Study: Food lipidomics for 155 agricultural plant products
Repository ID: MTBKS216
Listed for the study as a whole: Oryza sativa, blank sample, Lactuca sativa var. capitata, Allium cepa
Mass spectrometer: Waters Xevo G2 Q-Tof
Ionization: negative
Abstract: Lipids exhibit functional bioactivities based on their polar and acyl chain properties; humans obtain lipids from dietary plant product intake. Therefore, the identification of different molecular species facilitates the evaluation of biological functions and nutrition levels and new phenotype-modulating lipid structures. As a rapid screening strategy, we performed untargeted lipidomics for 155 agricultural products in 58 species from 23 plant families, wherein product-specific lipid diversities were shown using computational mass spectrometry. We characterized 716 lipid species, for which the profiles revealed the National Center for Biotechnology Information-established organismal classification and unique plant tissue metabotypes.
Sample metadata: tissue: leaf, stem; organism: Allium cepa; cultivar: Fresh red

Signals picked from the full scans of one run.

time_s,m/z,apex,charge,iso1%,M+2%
376,669.4464,7.6e2,-,-,-
376,696.4634,4.2e2,-,-,-
376,937.5403,7.2e2,-,-,-
376,827.6447,4.2e2,-,-,-
377,944.7417,4.1e2,-,-,-
377,887.6907,3.8e2,-,-,-
377,584.5062,3.9e2,-,-,-
377,904.6666,3.2e2,-,-,-
377,1048.7250,2.6e2,-,-,-
377,672.4687,2.5e2,-,-,-
377,144.8795,2.2e2,-,-,-
377,142.8825,3.0e2,-,-,-
377,453.4608,2.8e2,-,-,-
377,123.0564,2.7e2,-,-,-
378,255.8220,4.8e2,-,-,-
378,750.6259,4.1e2,-,-,-
378,842.5877,6.3e2,-,-,-
378,803.5588,5.1e2,-,-,-
378,876.6798,2.9e2,-,-,-
378,734.4684,2.2e2,-,-,-
379,887.6758,3.4e2,-,-,-
379,1047.7134,3.2e2,-,-,-
379,802.5575,3.7e2,-,-,-
379,843.6191,2.9e2,-,-,-
379,199.8031,2.8e2,-,-,-
379,221.8456,2.4e2,-,-,-
380,672.4728,5.8e2,-,-,-
380,693.4513,5.1e2,-,-,-
380,828.6589,4.2e2,-,-,-
380,588.4937,2.7e2,-,-,-
381,808.6232,8.6e2,-,-,-
381,797.6664,7.5e2,-,-,-
381,872.6513,6.2e2,-,-,-
381,219.8390,5.4e2,-,-,-
381,716.6287,5.2e2,-,-,-
381,261.8915,4.3e2,-,-,-
381,322.7141,3.3e2,-,-,-
381,795.6829,3.2e2,-,-,-
381,691.4336,2.2e2,-,-,-
382,868.6477,5.2e2,-,-,-
